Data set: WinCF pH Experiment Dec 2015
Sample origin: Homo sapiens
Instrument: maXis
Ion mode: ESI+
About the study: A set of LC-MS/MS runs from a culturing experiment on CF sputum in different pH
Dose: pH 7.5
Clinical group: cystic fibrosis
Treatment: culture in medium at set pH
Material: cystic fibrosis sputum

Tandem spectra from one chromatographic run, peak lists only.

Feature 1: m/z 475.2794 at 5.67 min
101.0558 [700], 105.0704 [830], 120.9684 [675], 123.0411 [999], 133.0971 [830], 137.1291 [739], 163.1502 [688], 183.0558 [895], 215.1000 [856], 219.1127 [700], 227.0339 [869], 246.1404 [895], 254.1417 [700], 264.2628 [856], 285.2436 [856], 290.0412 [765], 303.7032 [688], 313.2733 [869], 335.0128 [688], 337.2711 [739], 341.2342 [779], 343.2421 [739]

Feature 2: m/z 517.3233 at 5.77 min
103.1247 [297], 104.1162 [127], 128.1065 [110], 140.1433 [112], 146.9792 [136], 165.0680 [115], 184.0733 [999], 215.1032 [110], 225.0914 [104], 243.0504 [106], 251.1151 [117], 264.2776 [123], 267.2396 [104], 296.1539 [119], 334.3368 [110], 350.1718 [104], 366.2094 [134], 375.0267 [100], 424.9499 [117], 459.2368 [125], 500.4095 [108], 502.3235 [117]

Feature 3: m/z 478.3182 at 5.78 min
95.0884 [69], 97.1008 [65], 111.0847 [99], 120.9685 [80], 127.0556 [63], 136.0721 [73], 147.1123 [64], 161.0950 [64], 164.9249 [83], 172.0305 [67], 173.1273 [67], 183.0694 [71], 231.9759 [81], 289.6928 [88], 299.0068 [75], 306.2704 [80], 317.1275 [84], 321.2188 [78], 337.2760 [213], 339.2840 [108], 379.6526 [65], 478.3206 [999]

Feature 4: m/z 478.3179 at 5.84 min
95.0844 [78], 109.1029 [48], 111.1454 [52], 135.1150 [70], 136.1183 [48], 164.9196 [72], 213.9630 [71], 216.0485 [48], 289.6993 [52], 319.1902 [86], 319.2179 [51], 333.1850 [48], 337.2032 [241], 337.2728 [161], 337.3235 [53], 338.2040 [79], 339.2863 [157], 340.2904 [153], 342.0719 [61], 425.7200 [54], 433.2260 [50], 478.3202 [999]

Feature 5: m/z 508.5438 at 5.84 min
110.0687 [92], 127.0533 [124], 184.0738 [87], 228.9609 [124], 253.1855 [148], 262.1325 [104], 270.3133 [101], 279.2589 [91], 318.2114 [92], 321.0439 [113], 337.1045 [91], 337.2015 [108], 338.2077 [138], 342.9512 [86], 345.1834 [89], 353.2133 [89], 404.1508 [84], 410.9652 [106], 472.3100 [96], 473.3171 [109], 490.7967 [87], 508.5422 [999]

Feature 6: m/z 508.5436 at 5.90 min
95.0860 [84], 102.0656 [101], 106.0622 [79], 129.1232 [86], 148.0366 [111], 149.1329 [75], 159.1206 [83], 177.0571 [78], 215.1585 [74], 230.0332 [83], 239.1457 [72], 256.2668 [90], 257.1105 [72], 268.1014 [71], 365.3007 [71], 380.9165 [74], 422.9196 [80], 444.2690 [107], 453.2006 [95], 470.2606 [84], 480.3368 [84], 508.5444 [999]

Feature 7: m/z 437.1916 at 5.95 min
104.1039 [138], 128.0343 [122], 132.9848 [133], 136.9313 [154], 148.1139 [127], 179.0676 [129], 184.0676 [138], 197.0742 [158], 204.1354 [131], 218.0606 [118], 225.1657 [120], 253.1982 [138], 255.0806 [140], 266.2750 [228], 266.3079 [142], 299.2587 [145], 303.1188 [165], 313.2205 [136], 317.2016 [118], 371.2209 [138], 395.4107 [124], 437.1893 [999]

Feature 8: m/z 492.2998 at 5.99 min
104.1080 [140], 129.1006 [149], 130.0691 [119], 136.0799 [145], 142.9368 [130], 156.1009 [125], 184.0711 [221], 230.2021 [168], 243.1216 [138], 265.2544 [136], 301.9290 [128], 329.2203 [140], 331.2180 [168], 345.1972 [123], 349.1568 [125], 354.6872 [151], 361.2390 [121], 404.9070 [125], 420.1931 [164], 423.2447 [623], 424.2389 [170], 492.3010 [999]

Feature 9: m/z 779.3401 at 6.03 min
97.1009 [63], 133.0674 [72], 173.1288 [69], 184.0726 [116], 201.1557 [75], 243.1402 [61], 294.9337 [89], 302.2745 [63], 337.2691 [70], 339.2784 [72], 361.3145 [77], 363.1685 [71], 365.1351 [148], 417.0771 [65], 437.1909 [999], 438.2013 [187], 439.1989 [71], 478.1478 [67], 518.9572 [69], 591.5574 [67], 592.5506 [66], 613.8350 [64]

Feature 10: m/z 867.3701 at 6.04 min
453.1656 [999], 454.1712 [250], 454.2876 [42], 455.1650 [125]

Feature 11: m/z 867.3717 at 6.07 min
135.0006 [63], 140.1086 [48], 150.0582 [50], 204.0788 [87], 237.1487 [47], 267.1616 [61], 313.2680 [136], 426.2910 [51], 437.1932 [56], 452.2791 [52], 452.3209 [53], 453.1655 [999], 453.2981 [47], 454.1708 [243], 454.2940 [53], 454.3390 [52], 455.2980 [47], 486.1973 [46], 488.2772 [56], 573.0990 [51], 663.6548 [55], 672.6006 [48]

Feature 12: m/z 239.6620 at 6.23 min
99.0794 [148], 123.1162 [153], 132.0558 [132], 133.0973 [141], 137.0571 [130], 137.0897 [157], 140.0945 [182], 143.0747 [189], 151.0851 [164], 157.0898 [123], 165.1037 [148], 173.0986 [148], 176.0745 [155], 189.0948 [139], 190.0965 [185], 193.1537 [139], 196.1073 [205], 201.1783 [137], 203.1087 [119], 204.1167 [155], 217.0698 [135], 218.1322 [999]

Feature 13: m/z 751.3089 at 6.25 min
184.0751 [168], 279.9672 [41], 337.1048 [563], 338.1053 [185], 339.1108 [65], 361.2743 [74], 437.1921 [999], 438.1972 [315], 439.1969 [70], 440.2751 [44], 478.2739 [41], 514.2943 [41], 570.5319 [44], 688.2185 [42], 694.7003 [46]

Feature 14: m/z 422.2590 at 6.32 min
98.9864 [133], 110.0700 [157], 112.0464 [110], 122.0641 [153], 126.9839 [128], 128.0659 [143], 145.1005 [116], 163.1224 [135], 197.1190 [112], 222.1187 [116], 223.1272 [118], 235.1629 [122], 240.0995 [114], 253.9581 [112], 280.0935 [135], 293.1372 [120], 313.2066 [145], 337.1960 [120], 341.2307 [116], 379.2073 [149], 419.2807 [163], 422.2571 [999]

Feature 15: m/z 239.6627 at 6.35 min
95.0879 [186], 99.0319 [189], 136.9274 [175], 139.0329 [207], 143.9987 [294], 151.0875 [224], 151.1119 [252], 157.0829 [228], 161.0244 [196], 165.1036 [449], 167.0557 [179], 168.0618 [182], 171.0645 [231], 175.0998 [182], 178.0981 [203], 189.1028 [256], 194.9564 [196], 203.1171 [263], 203.9007 [196], 204.1190 [505], 205.0823 [186], 218.1338 [999]

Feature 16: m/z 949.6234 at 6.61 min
104.1040 [228], 132.1060 [127], 184.0794 [116], 261.9494 [114], 315.1447 [103], 356.3401 [101], 367.1761 [162], 391.2044 [129], 441.9214 [136], 476.2729 [123], 482.3561 [103], 496.3401 [999], 497.3368 [265], 498.2501 [215], 504.3570 [101], 518.3239 [221], 530.3266 [131], 544.3378 [103], 595.1358 [112], 773.6129 [114], 923.4919 [107], 947.5079 [116]

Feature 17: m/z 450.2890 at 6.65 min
98.9883 [15], 103.0579 [27], 122.0574 [16], 131.0488 [18], 168.0874 [16], 197.0413 [47], 204.0813 [16], 229.0929 [23], 255.1059 [18], 280.2948 [27], 281.3032 [23], 301.1655 [24], 313.1360 [20], 313.2742 [29], 343.1168 [18], 406.2256 [20], 413.1103 [30], 415.1062 [25], 431.1235 [34], 435.1144 [46], 435.8033 [16], 450.2888 [999]

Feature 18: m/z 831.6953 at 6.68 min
104.1061 [177], 109.0970 [41], 184.0718 [999], 185.0758 [100], 186.0372 [47], 274.2587 [45], 344.2299 [45], 366.1401 [50], 473.2524 [45], 482.3562 [41], 489.2655 [55], 496.3261 [63], 518.3242 [141]

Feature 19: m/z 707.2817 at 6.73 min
166.0702 [52], 184.0709 [999], 185.0760 [126], 221.1387 [64], 232.1148 [56], 243.0994 [60], 265.2473 [56], 279.2686 [58], 296.1497 [55], 316.2885 [82], 321.2360 [67], 357.2444 [55], 363.2426 [68], 365.1346 [937], 366.1369 [340], 367.1408 [64], 391.1722 [52], 407.1733 [127], 463.2099 [53], 549.3868 [53], 565.5254 [63], 656.4113 [61]

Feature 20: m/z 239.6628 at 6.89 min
109.0991 [56], 123.0610 [53], 132.0786 [55], 137.0709 [61], 140.1004 [70], 143.0700 [91], 151.0867 [76], 154.1117 [65], 157.0882 [103], 161.0748 [57], 164.0809 [56], 165.1056 [209], 189.0938 [57], 190.1045 [54], 196.1010 [65], 197.1133 [54], 203.1108 [88], 204.1154 [311], 217.9726 [57], 218.1346 [999], 218.1760 [58], 225.0882 [70]

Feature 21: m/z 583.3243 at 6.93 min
98.9848 [211], 109.1095 [96], 111.1203 [90], 127.0398 [96], 136.0372 [83], 155.0098 [999], 184.0702 [220], 221.1242 [150], 222.0149 [86], 244.2696 [100], 267.2692 [83], 276.2738 [85], 286.3076 [423], 292.1882 [92], 341.3035 [356], 342.3068 [122], 365.1293 [119], 396.3520 [85], 411.2980 [89], 411.8120 [96], 465.2324 [86], 581.3033 [99]

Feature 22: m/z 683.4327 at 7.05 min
133.0806 [73], 138.0542 [159], 143.1079 [73], 155.0049 [84], 155.0841 [86], 170.0415 [76], 183.0235 [77], 264.2611 [140], 271.1139 [77], 292.2426 [86], 323.2133 [74], 326.2977 [82], 355.3813 [77], 359.1146 [93], 395.2328 [85], 470.8208 [102], 504.2852 [76], 628.3799 [102], 633.8633 [74], 640.6278 [77], 643.6099 [92], 683.4332 [999]

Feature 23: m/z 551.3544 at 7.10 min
104.1063 [109], 121.0668 [45], 122.0729 [48], 141.0536 [41], 149.0255 [114], 184.0725 [364], 185.0770 [48], 192.9585 [39], 227.1269 [43], 270.3111 [177], 271.3170 [56], 272.3166 [39], 301.1345 [78], 319.1958 [42], 369.3342 [40], 426.3112 [44], 433.1229 [41], 491.3477 [54], 495.2330 [44], 532.3814 [77], 540.9495 [54], 551.3543 [999]

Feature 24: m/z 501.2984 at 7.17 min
133.0855 [214], 134.0882 [56], 165.0880 [150], 177.1110 [137], 184.0714 [53], 209.1149 [115], 247.2063 [79], 253.1414 [47], 271.1494 [69], 291.2288 [173], 315.1834 [75], 317.2408 [46], 341.3039 [79], 359.2035 [361], 360.2080 [133], 443.2499 [134], 444.2565 [49], 461.2617 [999], 462.2613 [60], 485.3472 [259], 486.3508 [107], 490.7795 [46]

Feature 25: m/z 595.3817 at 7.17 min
117.0930 [104], 168.1060 [99], 184.0712 [400], 247.2146 [94], 257.3049 [101], 279.2325 [98], 283.2798 [118], 287.3056 [99], 294.2854 [93], 298.2545 [118], 299.6775 [115], 301.1416 [119], 306.7006 [96], 309.1180 [96], 315.2293 [90], 319.2238 [212], 322.2457 [110], 379.3157 [90], 533.8022 [101], 584.2694 [105], 592.4473 [113], 595.3824 [999]

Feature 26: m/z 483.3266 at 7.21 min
98.9841 [50], 151.1467 [46], 155.0083 [112], 198.0495 [44], 267.2654 [47], 310.3077 [152], 311.3139 [45], 340.3574 [40], 341.3038 [999], 342.3081 [220], 423.2981 [52], 436.2711 [77], 480.3274 [960], 481.3287 [454], 481.3811 [58]

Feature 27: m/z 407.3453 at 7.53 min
121.1000 [57], 122.0377 [60], 124.9987 [92], 133.0811 [61], 149.1390 [82], 184.0723 [999], 185.0771 [142], 217.0637 [59], 218.1869 [54], 258.0515 [75], 262.2624 [67], 264.2661 [766], 265.2722 [80], 271.1401 [57], 293.2426 [61], 321.2079 [57], 347.1794 [59], 357.2448 [60], 369.2586 [58], 401.3066 [59], 405.2600 [110], 405.3242 [106]

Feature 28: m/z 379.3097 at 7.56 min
96.0518 [56], 97.0911 [53], 111.0785 [55], 117.0715 [93], 123.1162 [127], 137.1362 [53], 139.9815 [53], 143.0842 [55], 147.1141 [81], 164.0683 [53], 173.0384 [52], 182.0863 [65], 184.0682 [99], 195.0925 [72], 238.1845 [63], 264.2664 [71], 267.0803 [56], 311.1836 [56], 321.2403 [62], 331.1493 [53], 335.2242 [65], 379.3091 [999]

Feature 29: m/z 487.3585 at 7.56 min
120.0803 [78], 129.0871 [63], 129.1096 [75], 139.1502 [75], 142.0565 [67], 142.0968 [77], 159.0905 [71], 166.1577 [72], 184.0715 [114], 205.0938 [66], 217.0903 [67], 228.9762 [70], 241.9792 [86], 256.0724 [77], 285.3312 [66], 287.1946 [75], 320.7096 [71], 324.2688 [76], 325.1966 [68], 341.2896 [65], 341.3154 [72], 487.3590 [999]

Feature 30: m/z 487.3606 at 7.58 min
109.0681 [119], 113.1306 [130], 144.1086 [101], 179.1237 [101], 181.1273 [110], 183.1421 [127], 184.0725 [121], 234.8278 [101], 239.2288 [108], 267.0674 [103], 309.1706 [97], 314.2949 [123], 321.1193 [95], 334.2460 [97], 371.2444 [95], 417.8047 [116], 442.3481 [105], 473.9539 [119], 480.8295 [112], 484.5418 [167], 485.2667 [103], 487.3618 [999]

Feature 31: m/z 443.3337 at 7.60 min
105.0696 [102], 121.0657 [109], 133.0674 [103], 162.0831 [155], 185.1507 [177], 195.1869 [111], 199.0552 [113], 219.2131 [157], 267.1193 [118], 317.3082 [109], 318.2437 [103], 322.2083 [105], 327.1928 [103], 332.2644 [105], 333.1746 [115], 339.2179 [122], 341.1919 [105], 368.3522 [111], 374.3609 [113], 424.3097 [126], 441.3551 [111], 443.3311 [999]

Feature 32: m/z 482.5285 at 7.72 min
129.0987 [381], 131.0390 [199], 142.0233 [196], 181.0973 [335], 185.0706 [193], 213.0668 [501], 236.1425 [193], 250.2526 [218], 254.2810 [430], 258.2689 [237], 310.3180 [180], 326.2820 [294], 341.3061 [223], 373.3385 [182], 379.3605 [223], 380.3658 [294], 441.3826 [185], 465.2304 [182], 465.3498 [860], 466.3549 [267], 467.3586 [218], 482.5279 [999]

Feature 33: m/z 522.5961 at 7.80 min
104.1080 [138], 182.1640 [118], 184.0710 [320], 194.1106 [114], 226.1541 [138], 229.1926 [110], 247.1332 [159], 292.1985 [119], 348.3613 [376], 349.3625 [172], 352.1942 [118], 367.3805 [150], 369.1899 [110], 383.3478 [141], 407.2702 [127], 425.4084 [119], 461.3159 [116], 463.3924 [134], 478.3214 [150], 502.3640 [174], 506.3632 [112], 522.5937 [999]

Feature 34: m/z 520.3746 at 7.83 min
98.9865 [186], 111.1183 [190], 125.0026 [206], 155.0084 [373], 184.0723 [460], 189.1138 [246], 198.0552 [216], 238.1078 [203], 262.1264 [196], 270.0580 [186], 312.1909 [210], 322.3202 [236], 343.2131 [183], 348.3629 [999], 349.3620 [263], 351.3631 [216], 366.3688 [782], 398.2782 [200], 419.2524 [186], 426.3155 [196], 445.3214 [263], 478.3262 [226]

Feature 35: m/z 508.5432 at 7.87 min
104.1060 [87], 123.1140 [76], 127.0937 [88], 135.1138 [77], 149.1294 [80], 171.1035 [73], 184.0741 [77], 198.0495 [87], 223.1734 [105], 243.1061 [73], 252.2630 [84], 282.3137 [75], 295.2991 [95], 324.3117 [79], 325.1965 [75], 327.1280 [80], 337.2180 [79], 370.7464 [87], 404.1033 [80], 451.3335 [291], 453.3402 [81], 508.5443 [999]

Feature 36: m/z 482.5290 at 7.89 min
132.9939 [141], 150.0628 [125], 181.0173 [109], 183.1014 [121], 184.0711 [187], 187.1069 [111], 235.1535 [141], 253.1348 [129], 254.2840 [213], 258.2776 [135], 270.2699 [131], 282.3213 [115], 301.0587 [113], 327.1168 [115], 341.3014 [129], 342.3145 [109], 388.2410 [109], 451.4256 [109], 464.5147 [250], 465.5128 [109], 479.3172 [123], 482.5243 [999]

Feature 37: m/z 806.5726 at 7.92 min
146.9798 [62], 148.1211 [47], 184.0722 [999], 185.0718 [104], 186.0751 [92], 207.9962 [74], 245.2212 [57], 280.2364 [46], 337.2756 [173], 339.2814 [67], 363.2898 [44], 389.3052 [60], 390.2997 [60], 472.3527 [71], 504.3120 [45], 524.4007 [44], 606.5632 [65], 667.6052 [96], 668.6083 [47], 749.5125 [59], 803.6560 [51], 806.5704 [81]

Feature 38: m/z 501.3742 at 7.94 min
121.0975 [92], 123.0875 [92], 129.0892 [182], 133.1041 [104], 155.1089 [83], 158.9049 [134], 184.0743 [108], 205.1194 [97], 221.1214 [88], 243.2114 [103], 255.1252 [106], 255.1697 [88], 264.2257 [104], 286.3069 [94], 310.2234 [101], 337.2033 [87], 368.3808 [97], 453.1073 [85], 471.3820 [87], 486.4030 [95], 497.7483 [90], 501.3728 [999]

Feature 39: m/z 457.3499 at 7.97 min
125.0005 [101], 144.0726 [92], 144.0989 [145], 149.0808 [95], 156.1363 [101], 174.1492 [262], 182.0969 [92], 184.0717 [167], 189.0335 [109], 192.9630 [91], 194.1162 [99], 199.1700 [119], 210.0910 [106], 215.0972 [92], 247.2426 [101], 257.1486 [101], 286.3138 [126], 325.3125 [138], 377.3398 [129], 397.2312 [92], 436.4804 [92], 457.3485 [999]

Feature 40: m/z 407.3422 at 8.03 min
124.9999 [110], 135.0260 [39], 135.1091 [39], 137.0617 [54], 140.0662 [37], 162.9447 [37], 182.0896 [47], 184.0714 [741], 213.1657 [59], 258.0356 [39], 264.2664 [273], 265.2688 [67], 266.2744 [76], 278.1042 [38], 291.2751 [37], 338.1970 [80], 371.2479 [43], 374.3685 [43], 375.2883 [41], 390.4076 [58], 405.3876 [45], 407.3404 [999]

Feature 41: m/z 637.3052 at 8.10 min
110.0751 [97], 163.1097 [84], 177.1086 [88], 184.0718 [138], 185.0822 [88], 192.0915 [87], 201.1050 [88], 221.1452 [93], 286.3041 [90], 337.0269 [125], 339.2948 [108], 350.2424 [87], 351.2513 [87], 352.2729 [113], 386.3091 [88], 393.0815 [202], 525.1791 [271], 526.1831 [190], 581.2394 [999], 582.2458 [378], 583.2629 [117], 637.3047 [383]

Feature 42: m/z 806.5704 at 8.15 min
139.1431 [50], 184.0723 [999], 185.0773 [128], 337.2735 [125], 338.2765 [42], 361.2727 [54], 605.5499 [74], 668.6113 [52], 749.5013 [45], 751.5276 [54], 806.5767 [43]

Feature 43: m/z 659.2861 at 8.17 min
104.1101 [92], 108.0532 [80], 133.0881 [183], 139.0611 [88], 264.2650 [136], 267.1210 [332], 271.1534 [80], 323.1816 [378], 324.1830 [84], 337.1987 [150], 357.3353 [79], 379.2655 [128], 388.2573 [80], 415.1756 [135], 433.1890 [97], 471.2353 [109], 512.2091 [94], 520.4990 [105], 527.2986 [161], 528.2889 [92], 583.2440 [107], 659.2878 [999]

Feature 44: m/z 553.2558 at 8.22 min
94.0749 [92], 121.0909 [87], 133.0857 [99], 145.0957 [85], 155.0090 [158], 162.0729 [78], 284.2576 [110], 294.6811 [107], 295.1897 [103], 297.2206 [106], 307.2021 [77], 331.2034 [84], 337.4127 [93], 374.2761 [88], 409.3695 [135], 410.3650 [100], 449.3533 [82], 492.3441 [91], 506.3524 [135], 538.6033 [80], 551.6359 [89], 553.2556 [999]

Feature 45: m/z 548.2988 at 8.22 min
107.0862 [40], 119.0852 [999], 120.0885 [123], 133.0626 [58], 133.0995 [68], 254.2433 [44], 254.2813 [40], 263.1234 [212], 264.2709 [44], 335.3478 [50], 374.3798 [43], 409.3603 [117], 411.1751 [50]

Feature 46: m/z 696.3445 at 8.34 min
184.0707 [113], 337.2747 [48], 352.8585 [40], 581.2418 [322], 582.2377 [122], 583.2442 [54], 637.3054 [461], 638.3069 [169], 639.3046 [47], 659.2854 [999], 660.2797 [95]

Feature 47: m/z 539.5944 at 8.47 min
142.0208 [78], 155.0085 [99], 184.0719 [112], 216.0624 [157], 250.1455 [69], 257.2378 [100], 257.2633 [67], 258.2830 [86], 282.3106 [184], 283.3129 [105], 284.3245 [75], 286.3151 [99], 355.0771 [91], 366.3717 [168], 367.3731 [121], 371.0984 [84], 397.3652 [999], 398.3701 [343], 520.5785 [153], 521.5688 [67], 537.3884 [157], 539.5931 [722]

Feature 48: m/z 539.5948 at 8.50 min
98.9825 [42], 109.1032 [68], 125.1004 [40], 135.1138 [41], 184.0754 [43], 198.0551 [60], 243.1432 [46], 254.2940 [50], 257.2455 [48], 265.2530 [53], 282.2751 [67], 282.3144 [142], 286.3065 [109], 366.3720 [147], 367.3788 [61], 383.7189 [44], 397.3665 [999], 398.3697 [373], 399.3719 [53], 520.5789 [119], 521.5818 [41], 539.5953 [482]

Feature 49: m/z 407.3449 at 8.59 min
110.0980 [52], 126.1364 [44], 136.0697 [41], 137.0943 [42], 149.1294 [42], 155.0298 [41], 184.0721 [999], 185.0790 [103], 250.1772 [126], 264.2677 [408], 265.2694 [114], 341.1243 [40], 351.2661 [44], 405.2906 [57]

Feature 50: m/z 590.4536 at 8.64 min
96.0459 [68], 104.1081 [999], 105.1113 [152], 124.9968 [61], 126.0560 [94], 138.0548 [63], 139.0587 [58], 177.0899 [61], 179.1847 [66], 184.0726 [320], 185.0759 [67], 229.0844 [63], 231.1621 [75], 264.2637 [76], 307.2136 [70], 310.1673 [88], 343.1429 [66], 381.2927 [102], 426.3234 [63], 449.3939 [90], 588.4409 [104], 590.4543 [320]

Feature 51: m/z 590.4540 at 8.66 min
104.1073 [999], 105.1102 [88], 127.1094 [87], 135.0953 [88], 138.0502 [87], 177.1020 [103], 178.0955 [89], 181.0363 [77], 184.0717 [238], 229.1085 [78], 264.2679 [93], 279.1296 [77], 286.3138 [128], 307.1464 [92], 311.2571 [124], 327.2179 [82], 335.1404 [81], 407.2584 [92], 423.3448 [100], 516.3429 [88], 588.4213 [80], 590.4518 [538]

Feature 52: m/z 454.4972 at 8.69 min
137.1291 [243], 138.0641 [85], 169.1200 [94], 184.0766 [161], 226.2497 [226], 227.2586 [88], 230.2502 [88], 244.2605 [96], 253.1792 [84], 254.2822 [165], 296.3226 [99], 301.1141 [85], 312.2924 [90], 321.2400 [99], 365.3497 [99], 411.3684 [93], 429.2178 [93], 436.4860 [85], 439.4090 [84], 439.4423 [127], 444.3399 [84], 454.4968 [999]

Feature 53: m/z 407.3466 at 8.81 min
95.0880 [114], 117.0543 [67], 117.0909 [70], 139.1150 [80], 147.1189 [70], 153.1347 [71], 161.1304 [69], 184.0713 [999], 185.0783 [125], 225.0704 [82], 225.0913 [78], 240.0719 [70], 264.2668 [715], 264.3017 [113], 265.2744 [208], 266.2778 [115], 266.9536 [65], 279.2724 [65], 347.2871 [133], 350.2720 [64], 361.2578 [66], 374.7725 [83]

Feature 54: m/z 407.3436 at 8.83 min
119.0868 [66], 121.0974 [51], 123.0786 [58], 123.1183 [57], 124.9974 [100], 139.1079 [56], 184.0713 [999], 185.0783 [92], 195.1756 [54], 219.2070 [81], 264.2668 [550], 265.2686 [80], 266.2889 [59], 314.2100 [56], 337.2068 [51], 345.2745 [51], 349.2383 [82], 350.2792 [51], 362.3806 [58], 369.3695 [55], 373.7570 [55], 377.2547 [54]

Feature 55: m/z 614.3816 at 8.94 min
98.0649 [244], 126.0515 [150], 138.0547 [669], 139.0575 [152], 168.0650 [790], 186.0733 [601], 204.0838 [999], 205.0851 [183], 211.1705 [187], 264.2651 [493], 283.2863 [185], 313.2682 [167], 329.2361 [328], 335.1620 [152], 340.2581 [145], 340.2898 [202], 360.3325 [156], 366.1412 [295], 371.3549 [150], 502.4976 [244], 503.4998 [183], 520.5103 [480]

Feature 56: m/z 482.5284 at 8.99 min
107.0863 [157], 153.1668 [155], 174.1438 [152], 190.0911 [150], 193.1538 [140], 232.0791 [152], 240.1059 [165], 240.2323 [160], 244.2513 [147], 255.2843 [140], 282.3106 [190], 282.3507 [145], 283.3135 [140], 341.2458 [147], 366.3188 [150], 434.4469 [210], 435.4474 [145], 438.3727 [142], 464.5143 [147], 465.5164 [252], 471.2573 [200], 482.5310 [999]

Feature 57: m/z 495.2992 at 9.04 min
145.1174 [86], 151.1169 [99], 154.1216 [105], 162.0882 [78], 162.9422 [88], 168.0490 [88], 184.0687 [77], 221.0535 [82], 222.2047 [82], 244.2605 [86], 254.2846 [107], 268.3000 [86], 269.3071 [96], 270.2769 [158], 335.3626 [89], 433.3326 [143], 439.3720 [82], 475.4870 [77], 492.4042 [223], 493.3443 [169], 493.4036 [141], 495.3003 [999]

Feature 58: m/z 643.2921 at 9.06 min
97.1028 [126], 98.0985 [110], 133.0858 [106], 135.1161 [157], 167.1354 [121], 184.0686 [132], 216.1365 [148], 243.1712 [123], 258.0900 [106], 263.1251 [121], 286.3087 [117], 304.2651 [137], 349.2497 [126], 353.3632 [139], 375.1844 [106], 376.2557 [223], 399.0561 [137], 422.1024 [130], 502.2254 [148], 508.5624 [130], 641.5328 [183], 643.2941 [999]

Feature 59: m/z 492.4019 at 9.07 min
122.0532 [114], 151.1560 [131], 163.1148 [129], 184.0714 [121], 251.0426 [121], 254.2480 [169], 268.3000 [114], 305.1257 [225], 305.1777 [156], 361.1885 [770], 361.2330 [160], 362.1894 [221], 417.2582 [285], 429.3047 [125], 431.3120 [291], 431.3544 [148], 433.3250 [169], 450.2968 [206], 451.2982 [123], 473.3304 [127], 489.4198 [139], 492.4008 [999]

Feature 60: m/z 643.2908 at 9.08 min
138.0923 [85], 164.0097 [90], 183.0668 [88], 184.0700 [77], 204.0958 [103], 239.8195 [93], 245.0628 [101], 277.2332 [75], 286.3059 [83], 292.2022 [107], 305.2056 [77], 338.2703 [80], 347.2169 [115], 362.7596 [136], 474.4776 [99], 485.4261 [87], 510.5605 [77], 525.3167 [77], 565.3350 [95], 566.2618 [112], 623.5314 [87], 643.2907 [999]

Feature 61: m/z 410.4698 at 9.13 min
90.0659 [69], 109.1011 [55], 132.1174 [51], 145.1029 [51], 159.0152 [57], 183.0397 [63], 184.0715 [250], 186.0697 [60], 186.2223 [97], 187.2267 [53], 189.1629 [67], 196.2046 [63], 213.1599 [61], 213.2411 [62], 240.2720 [53], 242.2866 [56], 255.1411 [54], 264.2673 [197], 265.2701 [60], 280.1068 [53], 338.2628 [60], 410.4707 [999]

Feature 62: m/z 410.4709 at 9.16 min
98.9844 [90], 100.0771 [69], 109.1035 [160], 110.1063 [77], 123.1161 [67], 125.0022 [115], 125.0580 [77], 131.1572 [67], 154.1547 [74], 159.0176 [70], 166.0678 [87], 182.0861 [65], 184.0698 [391], 186.0762 [76], 188.0735 [75], 214.2528 [67], 215.2574 [74], 242.2511 [77], 265.2658 [183], 308.2969 [75], 379.1721 [80], 410.4720 [999]

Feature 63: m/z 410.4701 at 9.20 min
95.0821 [47], 107.0882 [57], 109.1012 [51], 119.0868 [88], 132.0999 [52], 146.9767 [71], 184.0702 [177], 189.0094 [57], 197.2111 [59], 214.2458 [46], 224.1051 [49], 225.0733 [46], 233.0429 [53], 242.2835 [52], 257.0849 [61], 265.2660 [71], 292.3141 [46], 301.1453 [44], 313.1749 [49], 315.1940 [54], 368.2892 [53], 410.4688 [999]
